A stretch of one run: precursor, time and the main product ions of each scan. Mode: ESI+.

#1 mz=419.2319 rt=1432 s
Mass & rel. int. \\
116.998 & 22 \\
181.022 & 2 \\
193.033 & 16 \\
219.082 & 4 \\
221.054 & 42 \\
297.104 & 100 \\
323.134 & 3 \\
401.241 & 3 \\

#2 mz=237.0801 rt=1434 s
Mass & rel. int. \\
116.966 & 80 \\
134.977 & 10 \\
152.987 & 3 \\
195.033 & 100 \\
237.080 & 7 \\

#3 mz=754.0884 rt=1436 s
Mass & rel. int. \\
97.926 & 6 \\
115.074 & 13 \\
116.077 & 8 \\
133.084 & 21 \\
135.079 & 5 \\
143.068 & 22 \\
144.072 & 18 \\
145.072 & 10 \\
146.980 & 24 \\
151.829 & 5 \\
176.175 & 4 \\
184.071 & 25 \\
191.139 & 4 \\
213.121 & 9 \\
311.291 & 28 \\
548.263 & 10 \\
564.259 & 100 \\
571.460 & 7 \\

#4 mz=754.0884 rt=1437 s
Mass & rel. int. \\
171.161 & 6 \\
172.074 & 6 \\
173.127 & 6 \\
393.409 & 4 \\
548.324 & 6 \\
549.254 & 3 \\
564.307 & 24 \\
651.894 & 3 \\
655.668 & 9 \\
668.539 & 3 \\
669.456 & 4 \\
693.331 & 4 \\
695.602 & 17 \\
710.372 & 6 \\
718.974 & 4 \\
735.357 & 9 \\
736.277 & 46 \\
737.115 & 100 \\

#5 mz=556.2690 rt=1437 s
Mass & rel. int. \\
95.048 & 15 \\
97.100 & 100 \\
104.106 & 6 \\
107.048 & 5 \\
111.115 & 79 \\
125.131 & 27 \\
128.105 & 10 \\
133.084 & 7 \\
139.147 & 8 \\
142.121 & 11 \\
146.115 & 6 \\
153.161 & 5 \\
160.131 & 6 \\
199.130 & 7 \\
223.239 & 7 \\
283.259 & 12 \\
311.290 & 6 \\
469.258 & 8 \\

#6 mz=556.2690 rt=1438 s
Mass & rel. int. \\
125.109 & 3 \\
139.044 & 3 \\
153.143 & 5 \\
167.041 & 2 \\
223.190 & 50 \\
269.130 & 5 \\
283.179 & 7 \\
297.025 & 10 \\
311.163 & 14 \\
317.338 & 3 \\
325.113 & 11 \\
371.182 & 2 \\
381.197 & 100 \\
498.406 & 3 \\
537.786 & 3 \\
538.477 & 13 \\
539.285 & 60 \\
547.969 & 3 \\

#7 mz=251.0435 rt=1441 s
Mass & rel. int. \\
113.949 & 7 \\
117.076 & 16 \\
121.102 & 6 \\
123.061 & 6 \\
135.123 & 5 \\
149.103 & 10 \\
155.063 & 5 \\
163.199 & 17 \\
166.019 & 5 \\
175.101 & 50 \\
191.099 & 6 \\
193.094 & 24 \\
209.082 & 10 \\
215.151 & 11 \\
223.108 & 12 \\
232.239 & 6 \\
233.164 & 100 \\
234.139 & 9 \\

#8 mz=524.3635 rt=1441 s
Mass & rel. int. \\
104.106 & 36 \\
184.071 & 100 \\
341.301 & 2 \\
506.354 & 7 \\
524.364 & 15 \\

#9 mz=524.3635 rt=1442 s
Mass & rel. int. \\
184.005 & 34 \\
469.104 & 34 \\
506.408 & 100 \\
507.389 & 3 \\

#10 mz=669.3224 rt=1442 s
Mass & rel. int. \\
181.023 & 17 \\
189.028 & 3 \\
227.043 & 2 \\
245.090 & 8 \\
283.106 & 12 \\
313.115 & 30 \\
339.168 & 3 \\
353.183 & 2 \\
369.177 & 100 \\
383.193 & 3 \\
501.137 & 4 \\
557.198 & 55 \\
613.260 & 94 \\
669.321 & 43 \\

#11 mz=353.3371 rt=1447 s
Mass & rel. int. \\
95.084 & 38 \\
97.100 & 42 \\
109.100 & 100 \\
111.115 & 47 \\
121.099 & 9 \\
123.115 & 75 \\
125.131 & 17 \\
127.110 & 17 \\
135.115 & 9 \\
137.131 & 46 \\
149.130 & 28 \\
151.146 & 59 \\
163.146 & 8 \\
165.161 & 16 \\
177.161 & 11 \\
179.177 & 10 \\
191.177 & 32 \\
193.192 & 13 \\

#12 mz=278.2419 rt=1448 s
Mass & rel. int. \\
108.926 & 1 \\
144.975 & 1 \\
184.057 & 1 \\
201.044 & 2 \\
238.728 & 1 \\
278.242 & 100 \\

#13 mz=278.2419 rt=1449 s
Mass & rel. int. \\
115.129 & 4 \\
128.004 & 22 \\
135.108 & 10 \\
149.103 & 15 \\
164.002 & 21 \\
192.805 & 11 \\
194.190 & 25 \\
203.975 & 23 \\
218.091 & 24 \\
220.041 & 19 \\
231.955 & 12 \\
236.127 & 14 \\
243.123 & 39 \\
260.134 & 100 \\
261.166 & 9 \\

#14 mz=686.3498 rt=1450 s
Mass & rel. int. \\
341.087 & 5 \\
343.204 & 6 \\
357.195 & 5 \\
429.099 & 12 \\
430.182 & 13 \\
431.141 & 28 \\
459.318 & 4 \\
546.430 & 5 \\
581.313 & 4 \\
587.776 & 4 \\
601.585 & 5 \\
625.816 & 6 \\
626.544 & 4 \\
627.487 & 4 \\
628.537 & 5 \\
668.435 & 15 \\
669.604 & 100 \\
677.595 & 4 \\

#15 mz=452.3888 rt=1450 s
Mass & rel. int. \\
97.100 & 5 \\
111.115 & 4 \\
133.084 & 100 \\
151.095 & 6 \\
157.195 & 3 \\
177.110 & 17 \\
195.121 & 9 \\
234.913 & 3 \\
239.146 & 37 \\
258.275 & 11 \\
280.296 & 96 \\
298.306 & 41 \\
375.044 & 4 \\
376.051 & 4 \\
378.271 & 6 \\
434.295 & 18 \\
435.362 & 8 \\
440.021 & 3 \\

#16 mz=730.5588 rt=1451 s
Mass & rel. int. \\
95.084 & 3 \\
97.100 & 9 \\
106.861 & 3 \\
109.100 & 3 \\
111.116 & 4 \\
117.089 & 10 \\
124.998 & 3 \\
131.068 & 4 \\
133.084 & 89 \\
135.078 & 5 \\
177.109 & 17 \\
184.070 & 100 \\
191.140 & 13 \\
330.956 & 39 \\
339.284 & 11 \\
367.313 & 3 \\
390.030 & 9 \\
425.491 & 3 \\

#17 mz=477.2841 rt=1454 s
Mass & rel. int. \\
139.033 & 10 \\
195.215 & 10 \\
329.276 & 7 \\
355.268 & 10 \\
357.235 & 45 \\
373.244 & 55 \\
386.964 & 7 \\
403.261 & 11 \\
406.682 & 7 \\
417.146 & 24 \\
419.299 & 15 \\
421.276 & 19 \\
431.375 & 7 \\
433.268 & 11 \\
441.141 & 7 \\
449.696 & 10 \\
459.374 & 100 \\
460.302 & 49 \\

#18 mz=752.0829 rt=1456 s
Mass & rel. int. \\
111.042 & 2 \\
115.074 & 43 \\
125.058 & 3 \\
143.068 & 100 \\
171.063 & 18 \\
184.070 & 4 \\
647.041 & 6 \\

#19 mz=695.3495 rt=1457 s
Mass & rel. int. \\
294.931 & 13 \\
327.003 & 11 \\
509.274 & 9 \\
533.504 & 10 \\
535.037 & 10 \\
575.421 & 14 \\
597.657 & 30 \\
602.102 & 10 \\
610.315 & 33 \\
622.076 & 17 \\
635.386 & 100 \\
637.425 & 17 \\
639.267 & 10 \\
648.436 & 17 \\
651.381 & 11 \\
676.520 & 23 \\
677.527 & 35 \\
686.472 & 37 \\

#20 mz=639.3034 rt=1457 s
Mass & rel. int. \\
147.115 & 9 \\
148.118 & 6 \\
239.043 & 4 \\
240.046 & 4 \\
337.019 & 24 \\
338.022 & 25 \\
339.024 & 18 \\
393.081 & 20 \\
394.084 & 35 \\
395.086 & 29 \\
470.113 & 10 \\
471.116 & 12 \\
525.171 & 5 \\
526.175 & 30 \\
527.178 & 69 \\
582.237 & 21 \\
583.240 & 100 \\
639.299 & 5 \\

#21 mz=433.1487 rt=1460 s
Mass & rel. int. \\
98.983 & 100 \\
208.950 & 29 \\
210.947 & 35 \\
212.944 & 4 \\
244.993 & 4 \\
320.915 & 8 \\
321.024 & 3 \\
322.911 & 5 \\
377.087 & 8 \\
433.147 & 30 \\

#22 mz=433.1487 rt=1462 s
Mass & rel. int. \\
208.994 & 4 \\
210.996 & 6 \\
318.940 & 10 \\
320.927 & 72 \\
322.929 & 51 \\
377.120 & 100 \\
415.301 & 6 \\
416.256 & 2 \\

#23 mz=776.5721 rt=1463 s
Mass & rel. int. \\
184.081 & 34 \\
441.472 & 8 \\
479.205 & 6 \\
524.297 & 7 \\
540.485 & 9 \\
558.269 & 15 \\
561.599 & 10 \\
590.411 & 9 \\
591.768 & 100 \\
602.480 & 7 \\
691.321 & 14 \\
717.704 & 15 \\
730.485 & 13 \\
731.874 & 7 \\
745.241 & 11 \\
758.460 & 19 \\
759.571 & 28 \\
769.866 & 8 \\

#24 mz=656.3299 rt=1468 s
Mass & rel. int. \\
270.334 & 8 \\
271.232 & 10 \\
356.072 & 8 \\
396.311 & 9 \\
400.283 & 44 \\
456.304 & 10 \\
482.685 & 14 \\
536.704 & 7 \\
571.191 & 24 \\
583.508 & 10 \\
595.345 & 10 \\
597.292 & 48 \\
600.419 & 12 \\
620.437 & 12 \\
621.777 & 11 \\
624.414 & 16 \\
638.413 & 100 \\
639.498 & 51 \\

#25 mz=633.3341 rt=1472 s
Mass & rel. int. \\
265.303 & 66 \\
267.306 & 21 \\
293.297 & 39 \\
295.352 & 27 \\
305.945 & 25 \\
362.666 & 18 \\
413.391 & 21 \\
433.225 & 65 \\
501.436 & 16 \\
542.270 & 16 \\
548.405 & 30 \\
559.474 & 24 \\
575.381 & 23 \\
589.199 & 29 \\
601.283 & 19 \\
605.803 & 28 \\
615.401 & 100 \\
616.606 & 46 \\

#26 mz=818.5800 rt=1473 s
Mass & rel. int. \\
104.972 & 7 \\
117.090 & 7 \\
133.084 & 15 \\
159.964 & 6 \\
161.903 & 6 \\
184.071 & 100 \\
563.957 & 7 \\
577.657 & 7 \\
584.766 & 6 \\
605.458 & 7 \\
669.083 & 7 \\
696.723 & 6 \\
699.477 & 7 \\
731.492 & 29 \\

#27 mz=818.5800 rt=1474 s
Mass & rel. int. \\
184.031 & 9 \\
315.215 & 7 \\
431.395 & 4 \\
530.519 & 4 \\
561.241 & 4 \\
562.277 & 5 \\
564.105 & 7 \\
590.120 & 7 \\
633.668 & 100 \\
731.590 & 44 \\
757.216 & 5 \\
758.268 & 16 \\
759.600 & 14 \\
772.456 & 4 \\
774.732 & 12 \\
800.605 & 43 \\
801.689 & 16 \\
809.439 & 11 \\

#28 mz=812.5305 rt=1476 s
Mass & rel. int. \\
207.897 & 91 \\
454.340 & 8 \\
594.026 & 4 \\
605.650 & 98 \\
627.550 & 58 \\
634.134 & 4 \\
645.644 & 8 \\
649.435 & 3 \\
710.397 & 3 \\
714.718 & 47 \\
716.510 & 5 \\
725.612 & 100 \\
727.573 & 5 \\
752.473 & 15 \\
756.497 & 7 \\
782.864 & 4 \\
794.622 & 20 \\
795.714 & 8 \\

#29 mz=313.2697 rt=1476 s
Mass & rel. int. \\
91.053 & 2 \\
95.084 & 22 \\
97.100 & 6 \\
103.074 & 3 \\
105.032 & 2 \\
109.100 & 14 \\
111.042 & 2 \\
111.115 & 2 \\
117.089 & 2 \\
123.115 & 8 \\
129.053 & 1 \\
137.130 & 3 \\
151.146 & 1 \\
172.203 & 2 \\
221.223 & 1 \\
239.233 & 5 \\
257.244 & 16 \\
313.270 & 100 \\

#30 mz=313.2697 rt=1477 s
Mass & rel. int. \\
95.095 & 10 \\
109.142 & 24 \\
123.153 & 11 \\
125.155 & 9 \\
137.108 & 8 \\
183.175 & 9 \\
205.081 & 42 \\
221.208 & 13 \\
235.222 & 7 \\
239.172 & 87 \\
241.286 & 9 \\
253.164 & 18 \\
257.223 & 100 \\
267.229 & 23 \\
271.311 & 11 \\
281.284 & 39 \\
285.300 & 8 \\
295.201 & 58 \\

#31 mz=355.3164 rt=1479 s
Mass & rel. int. \\
95.084 & 5 \\
97.100 & 4 \\
103.074 & 18 \\
104.077 & 9 \\
105.069 & 4 \\
109.100 & 36 \\
123.115 & 3 \\
199.070 & 4 \\
266.995 & 19 \\
268.974 & 3 \\
285.006 & 100 \\
295.190 & 48 \\
296.196 & 4 \\
313.200 & 39 \\
320.299 & 3 \\
331.212 & 3 \\
337.251 & 3 \\
355.313 & 6 \\

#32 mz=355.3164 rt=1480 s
Mass & rel. int. \\
103.043 & 6 \\
109.056 & 100 \\
127.021 & 55 \\
175.124 & 4 \\
199.064 & 4 \\
211.172 & 4 \\
227.098 & 4 \\
255.109 & 5 \\
267.005 & 13 \\
281.278 & 3 \\
295.174 & 41 \\
297.247 & 3 \\
299.124 & 3 \\
309.339 & 4 \\
319.198 & 3 \\
320.334 & 6 \\
337.236 & 78 \\
338.212 & 13 \\

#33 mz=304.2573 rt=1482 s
Mass & rel. int. \\
148.998 & 5 \\
164.008 & 5 \\
200.165 & 6 \\
202.184 & 5 \\
209.013 & 10 \\
212.157 & 6 \\
215.104 & 8 \\
238.225 & 4 \\
243.978 & 4 \\
246.286 & 10 \\
248.309 & 10 \\
258.306 & 5 \\
260.949 & 6 \\
263.017 & 8 \\
269.178 & 11 \\
272.276 & 7 \\
286.330 & 35 \\
287.192 & 100 \\

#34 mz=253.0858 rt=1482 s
Mass & rel. int. \\
95.084 & 19 \\
108.925 & 100 \\
109.100 & 18 \\
116.966 & 84 \\
123.115 & 9 \\
126.936 & 10 \\
132.961 & 24 \\
138.991 & 10 \\
150.954 & 19 \\
168.981 & 67 \\
193.000 & 7 \\
195.033 & 36 \\
196.167 & 6 \\
197.130 & 8 \\
229.920 & 38 \\
235.144 & 7 \\
235.160 & 6 \\
235.200 & 6 \\

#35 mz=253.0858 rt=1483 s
Mass & rel. int. \\
59.068 & 27 \\
121.089 & 3 \\
133.141 & 4 \\
150.929 & 5 \\
169.029 & 7 \\
174.974 & 13 \\
176.950 & 11 \\
189.176 & 4 \\
193.048 & 49 \\
194.955 & 100 \\
197.137 & 6 \\
207.140 & 13 \\
210.991 & 72 \\
217.211 & 27 \\
218.011 & 5 \\
224.999 & 3 \\
235.152 & 94 \\
236.142 & 3 \\

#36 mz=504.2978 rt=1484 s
Mass & rel. int. \\
443.275 & 100 \\
444.288 & 2 \\
461.257 & 90 \\
486.329 & 23 \\
487.363 & 10 \\

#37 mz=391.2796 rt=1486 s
Mass & rel. int. \\
89.055 & 5 \\
113.060 & 27 \\
132.995 & 8 \\
148.919 & 78 \\
166.967 & 17 \\
177.075 & 5 \\
195.051 & 37 \\
250.981 & 54 \\
261.010 & 26 \\
279.087 & 100 \\
285.294 & 13 \\
329.284 & 2 \\
331.007 & 3 \\
347.234 & 6 \\
363.216 & 2 \\
373.219 & 15 \\
374.183 & 3 \\

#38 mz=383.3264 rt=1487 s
Mass & rel. int. \\
127.083 & 6 \\
147.040 & 4 \\
189.073 & 5 \\
201.084 & 5 \\
203.122 & 7 \\
215.092 & 4 \\
229.179 & 6 \\
243.142 & 4 \\
247.211 & 5 \\
255.216 & 12 \\
257.141 & 4 \\
271.208 & 4 \\
297.332 & 5 \\
301.178 & 13 \\
323.190 & 4 \\
355.296 & 13 \\
365.288 & 100 \\
366.244 & 5 \\

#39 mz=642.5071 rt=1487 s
Mass & rel. int. \\
97.100 & 6 \\
111.115 & 6 \\
117.089 & 10 \\
131.068 & 3 \\
133.084 & 100 \\
177.110 & 26 \\
221.135 & 3 \\
255.264 & 2 \\
299.290 & 3 \\

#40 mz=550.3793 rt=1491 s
Mass & rel. int. \\
183.958 & 25 \\
369.117 & 2 \\
532.372 & 100 \\
533.598 & 14 \\
541.837 & 6 \\

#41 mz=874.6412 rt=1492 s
Mass & rel. int. \\
271.290 & 4 \\
315.337 & 5 \\
503.474 & 3 \\
526.668 & 3 \\
590.266 & 9 \\
643.623 & 4 \\
657.522 & 5 \\
689.674 & 100 \\
754.729 & 5 \\
773.606 & 4 \\
787.629 & 40 \\
788.766 & 6 \\
789.718 & 10 \\
813.141 & 6 \\
815.146 & 9 \\
839.607 & 6 \\
856.583 & 22 \\
857.728 & 20 \\

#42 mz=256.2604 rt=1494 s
Mass & rel. int. \\
99.040 & 3 \\
121.092 & 3 \\
138.096 & 5 \\
164.047 & 3 \\
165.085 & 4 \\
169.167 & 3 \\
172.102 & 3 \\
196.126 & 4 \\
210.161 & 7 \\
211.183 & 5 \\
212.045 & 10 \\
214.259 & 3 \\
220.187 & 15 \\
221.190 & 6 \\
224.280 & 5 \\
238.250 & 100 \\
239.209 & 40 \\
240.090 & 4 \\

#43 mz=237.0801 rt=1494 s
Mass & rel. int. \\
116.967 & 80 \\
134.977 & 10 \\
152.987 & 3 \\
195.033 & 100 \\
237.080 & 7 \\

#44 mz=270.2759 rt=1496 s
Mass & rel. int. \\
120.969 & 5 \\
155.136 & 6 \\
158.109 & 15 \\
164.112 & 6 \\
184.949 & 10 \\
207.011 & 11 \\
209.133 & 5 \\
210.179 & 23 \\
211.067 & 9 \\
215.137 & 5 \\
216.244 & 10 \\
217.114 & 8 \\
224.154 & 10 \\
228.265 & 20 \\
234.241 & 21 \\
235.201 & 11 \\
252.149 & 100 \\
253.177 & 64 \\

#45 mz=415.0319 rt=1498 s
Mass & rel. int. \\
285.331 & 3 \\
294.996 & 4 \\
302.210 & 6 \\
311.267 & 96 \\
312.362 & 22 \\
326.947 & 100 \\
330.266 & 4 \\
336.221 & 5 \\
340.140 & 3 \\
344.997 & 6 \\
354.361 & 3 \\
355.265 & 19 \\
357.699 & 4 \\
374.267 & 6 \\
396.308 & 9 \\
397.324 & 38 \\
398.297 & 11 \\
399.125 & 5 \\

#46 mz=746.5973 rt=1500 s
Mass & rel. int. \\
183.971 & 100 \\
339.275 & 7 \\
349.181 & 5 \\
381.274 & 5 \\
399.328 & 7 \\
415.126 & 4 \\
547.359 & 9 \\
561.640 & 6 \\
605.565 & 51 \\
661.365 & 4 \\
686.290 & 7 \\
688.531 & 7 \\
703.403 & 5 \\
710.581 & 6 \\
711.497 & 6 \\
712.581 & 3 \\
728.365 & 18 \\
729.482 & 33 \\

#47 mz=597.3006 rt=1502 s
Mass & rel. int. \\
219.079 & 19 \\
341.214 & 19 \\
369.360 & 13 \\
379.301 & 11 \\
387.291 & 48 \\
455.145 & 100 \\
473.340 & 10 \\
519.486 & 12 \\
527.088 & 9 \\
534.199 & 16 \\
537.365 & 22 \\
539.485 & 23 \\
541.195 & 16 \\
553.575 & 8 \\
559.115 & 11 \\
561.218 & 10 \\
579.446 & 55 \\
580.577 & 26 \\

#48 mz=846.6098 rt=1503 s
Mass & rel. int. \\
562.265 & 5 \\
564.208 & 7 \\
591.262 & 4 \\
605.549 & 5 \\
661.597 & 100 \\
662.411 & 14 \\
702.987 & 4 \\
759.718 & 13 \\
761.518 & 4 \\
782.755 & 4 \\
787.678 & 7 \\
789.542 & 6 \\
803.613 & 6 \\
811.576 & 4 \\
818.875 & 5 \\
828.285 & 6 \\
829.507 & 9 \\
846.598 & 21 \\

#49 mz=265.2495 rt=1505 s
Mass & rel. int. \\
95.084 & 6 \\
97.064 & 2 \\
97.100 & 8 \\
109.100 & 6 \\
111.079 & 3 \\
111.115 & 5 \\
121.100 & 5 \\
123.115 & 4 \\
135.115 & 6 \\
137.131 & 2 \\
149.130 & 5 \\
151.146 & 2 \\
163.146 & 3 \\
177.161 & 2 \\
222.973 & 15 \\
223.975 & 8 \\
247.239 & 17 \\
265.249 & 100 \\

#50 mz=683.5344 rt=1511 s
Mass & rel. int. \\
313.275 & 3 \\
353.286 & 3 \\
369.364 & 7 \\
427.202 & 16 \\
529.758 & 4 \\
563.559 & 8 \\
571.348 & 10 \\
585.657 & 3 \\
623.438 & 4 \\
627.284 & 100 \\
628.265 & 5 \\
638.364 & 56 \\
639.342 & 8 \\
647.605 & 13 \\
651.379 & 4 \\
655.519 & 3 \\
665.493 & 13 \\
666.495 & 7 \\

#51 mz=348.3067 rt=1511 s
Mass & rel. int. \\
92.044 & 28 \\
136.024 & 26 \\
154.117 & 43 \\
157.820 & 23 \\
183.042 & 27 \\
298.789 & 27 \\
305.022 & 100 \\

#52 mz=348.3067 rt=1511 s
Mass & rel. int. \\
134.068 & 36 \\
151.044 & 50 \\
152.071 & 51 \\
154.101 & 38 \\
205.070 & 21 \\
230.012 & 25 \\
247.108 & 34 \\
250.177 & 20 \\
262.943 & 24 \\
286.281 & 65 \\
288.326 & 38 \\
290.236 & 20 \\
302.265 & 21 \\
305.146 & 27 \\
315.295 & 29 \\
320.327 & 31 \\
330.138 & 100 \\
331.269 & 64 \\

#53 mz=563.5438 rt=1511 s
Mass & rel. int. \\
92.900 & 21 \\
97.100 & 40 \\
100.111 & 31 \\
105.033 & 25 \\
119.083 & 23 \\
155.843 & 21 \\
242.025 & 25 \\
247.235 & 30 \\
257.932 & 20 \\
282.276 & 59 \\
347.116 & 24 \\
362.719 & 22 \\
414.043 & 23 \\
417.950 & 22 \\
451.079 & 68 \\
507.139 & 100 \\
508.138 & 37 \\
531.227 & 24 \\

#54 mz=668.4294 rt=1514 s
Mass & rel. int. \\
335.304 & 37 \\
412.295 & 26 \\
426.496 & 27 \\
441.391 & 75 \\
489.139 & 23 \\
522.786 & 30 \\
538.416 & 24 \\
544.513 & 22 \\
588.675 & 21 \\
592.446 & 31 \\
608.445 & 77 \\
610.511 & 53 \\
613.338 & 21 \\
636.417 & 23 \\
641.443 & 22 \\
650.322 & 100 \\
651.350 & 40 \\
659.157 & 23 \\

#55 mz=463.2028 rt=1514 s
Mass & rel. int. \\
207.972 & 3 \\
208.981 & 5 \\
222.973 & 4 \\
223.975 & 22 \\
224.976 & 100 \\
235.202 & 3 \\
459.171 & 7 \\
460.185 & 5 \\
461.187 & 24 \\
463.202 & 46 \\

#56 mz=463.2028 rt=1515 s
Mass & rel. int. \\
257.027 & 7 \\
277.318 & 3 \\
310.277 & 3 \\
343.228 & 3 \\
346.164 & 5 \\
385.236 & 5 \\
403.212 & 3 \\
417.378 & 4 \\
422.005 & 3 \\
428.405 & 4 \\
443.343 & 6 \\
444.457 & 11 \\
445.308 & 27 \\
446.295 & 12 \\
454.460 & 5 \\
459.154 & 11 \\
460.183 & 16 \\
461.171 & 100 \\

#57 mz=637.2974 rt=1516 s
Mass & rel. int. \\
184.070 & 16 \\
185.074 & 2 \\
337.019 & 8 \\
393.081 & 15 \\
469.110 & 4 \\
525.172 & 40 \\
581.234 & 100 \\
637.296 & 13 \\

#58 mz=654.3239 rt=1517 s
Mass & rel. int. \\
283.241 & 2 \\
301.317 & 2 \\
309.301 & 4 \\
310.348 & 2 \\
396.938 & 3 \\
398.333 & 4 \\
441.471 & 3 \\
484.439 & 3 \\
513.355 & 3 \\
516.431 & 4 \\
525.531 & 2 \\
594.331 & 3 \\
596.469 & 9 \\
598.301 & 5 \\
607.967 & 2 \\
619.541 & 2 \\
636.567 & 35 \\
637.349 & 100 \\

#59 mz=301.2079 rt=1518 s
Mass & rel. int. \\
147.167 & 6 \\
177.196 & 6 \\
187.168 & 6 \\
191.230 & 11 \\
209.096 & 11 \\
214.120 & 8 \\
223.024 & 12 \\
240.273 & 38 \\
241.148 & 8 \\
243.028 & 15 \\
245.193 & 11 \\
255.189 & 24 \\
259.216 & 18 \\
265.267 & 14 \\
271.253 & 12 \\
283.216 & 84 \\
284.322 & 100 \\
292.256 & 13 \\

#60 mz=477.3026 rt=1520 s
Mass & rel. int. \\
164.827 & 7 \\
191.970 & 7 \\
301.214 & 20 \\
311.296 & 8 \\
363.316 & 8 \\
379.264 & 7 \\
383.198 & 9 \\
386.141 & 14 \\
389.275 & 9 \\
417.238 & 24 \\
431.320 & 22 \\
435.202 & 40 \\
436.482 & 7 \\
439.817 & 12 \\
441.291 & 10 \\
449.217 & 10 \\
459.316 & 100 \\
460.285 & 91 \\

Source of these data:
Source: Homo sapiens
Instrument: LTQ Orbitrap Velos
This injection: material: cultured lung cells, lipid extract; method: lipidomics LC-MS/MS, positive mode, C18 column, LTQ Orbitrap Velos; treatment: pandemic H1N1 influenza virus (Cal04); strain: Calu-3; time: 12 h; extract: MPLEx chloroform/methanol, organic phase (lipids)
Dataset: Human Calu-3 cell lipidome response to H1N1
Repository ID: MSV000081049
